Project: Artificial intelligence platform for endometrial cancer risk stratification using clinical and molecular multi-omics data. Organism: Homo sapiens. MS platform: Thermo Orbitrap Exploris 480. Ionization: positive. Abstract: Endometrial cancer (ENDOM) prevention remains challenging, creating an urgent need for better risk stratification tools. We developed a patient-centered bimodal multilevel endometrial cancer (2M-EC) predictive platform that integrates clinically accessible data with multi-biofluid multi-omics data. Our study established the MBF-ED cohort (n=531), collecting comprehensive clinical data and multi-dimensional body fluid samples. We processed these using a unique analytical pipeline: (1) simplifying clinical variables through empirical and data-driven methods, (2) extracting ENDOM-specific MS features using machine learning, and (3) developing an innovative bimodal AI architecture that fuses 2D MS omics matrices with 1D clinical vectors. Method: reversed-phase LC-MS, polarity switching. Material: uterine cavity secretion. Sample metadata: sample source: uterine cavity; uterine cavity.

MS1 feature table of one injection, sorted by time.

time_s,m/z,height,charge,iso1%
45,287.245,1.5e6,-,-
45,198.085,1.4e6,-,-
45,601.091,1.3e6,-,-
45,406.132,1.3e6,-,-
45,238.045,1.2e6,-,-
45,266.962,1.0e6,-,-
45,568.185,1.0e6,-,-
45,422.106,1.0e6,-,-
45,674.154,1.0e6,-,-
46,244.079,7.8e6,-,-
46,206.055,7.5e6,-,-
46,170.042,4.5e6,-,-
46,705.185,4.0e6,1,36
46,146.118,3.8e6,-,-
46,164.008,3.0e6,-,-
46,585.117,2.8e6,-,-
46,103.039,2.8e6,-,-
46,263.074,2.4e6,-,-
46,747.169,2.4e6,-,-
46,176.128,2.1e6,-,-
46,177.991,1.6e6,-,-
46,185.032,1.2e6,-,-
46,587.115,1.2e6,-,-
46,749.168,1.1e6,-,-
46,102.091,1.1e6,-,-
46,359.836,1.1e6,-,-
46,146.982,1.0e6,-,-
46,279.048,1.0e6,-,-
46,446.670,9.9e5,-,-
46,404.686,9.7e5,-,-
46,76.579,8.5e5,-,-
47,268.052,9.0e6,-,-
47,90.055,7.6e6,-,-
47,252.078,7.5e6,1,10
47,134.027,7.2e6,-,-
47,70.065,5.1e6,-,-
47,88.022,4.7e6,-,-
47,85.028,3.0e6,-,-
47,256.821,2.6e6,-,-
47,399.144,2.6e6,-,-
47,186.106,2.5e6,-,-
47,222.029,2.1e6,-,-
47,272.795,1.5e6,-,-
47,223.064,1.4e6,-,-
47,388.712,1.2e6,-,-
47,310.057,1.1e6,-,-
47,244.980,1.0e6,-,-
47,133.074,1.0e6,-,-
47,506.626,8.4e5,-,-
47,129.066,8.3e5,-,-
47,406.683,8.0e5,-,-
47,462.644,8.0e5,-,-
47,805.129,7.9e5,-,-
47,148.060,1.1e7,-,-
47,147.076,6.1e6,-,-
47,230.096,4.8e6,-,-
47,203.114,4.1e6,-,-
47,144.102,3.3e6,-,-
47,851.263,2.5e6,1,45
47,371.101,2.1e6,-,-
47,246.109,1.4e6,-,-
47,175.108,1.2e6,-,-
47,390.709,9.2e5,-,-
48,162.050,9.0e6,-,-
48,178.024,2.7e6,-,-
48,102.055,2.6e6,-,-
48,226.105,2.4e6,-,-
48,332.095,2.1e6,-,-
48,219.048,1.9e6,-,-
48,216.030,1.4e6,-,-
48,120.065,1.3e6,-,-
48,331.111,9.2e5,-,-
48,314.085,8.0e5,-,-
49,184.058,7.8e6,-,-
49,206.040,7.5e6,-,-
49,152.032,4.4e6,-,-
49,166.047,3.9e6,-,-
49,222.014,3.1e6,-,-
49,198.037,2.4e6,-,-
49,205.121,2.2e6,-,-
49,197.053,9.3e5,-,-
49,217.068,9.8e6,-,-
49,203.139,3.3e6,-,-
49,174.014,2.6e6,-,-
49,143.031,1.3e6,-,-
49,236.998,1.1e6,-,-
49,189.123,8.6e5,-,-
49,372.101,7.9e5,-,-
50,229.155,1.2e7,1,11
50,136.076,1.2e7,-,-
50,150.058,1.1e7,-,-
50,370.052,1.1e7,-,-
50,129.052,1.1e7,-,-
50,133.032,8.1e6,-,-
50,679.105,7.9e6,1,32
50,130.086,7.4e6,-,-
50,292.074,7.1e6,-,-
50,262.129,6.9e6,-,-
50,308.048,6.3e6,-,-
50,701.087,5.7e6,1,29
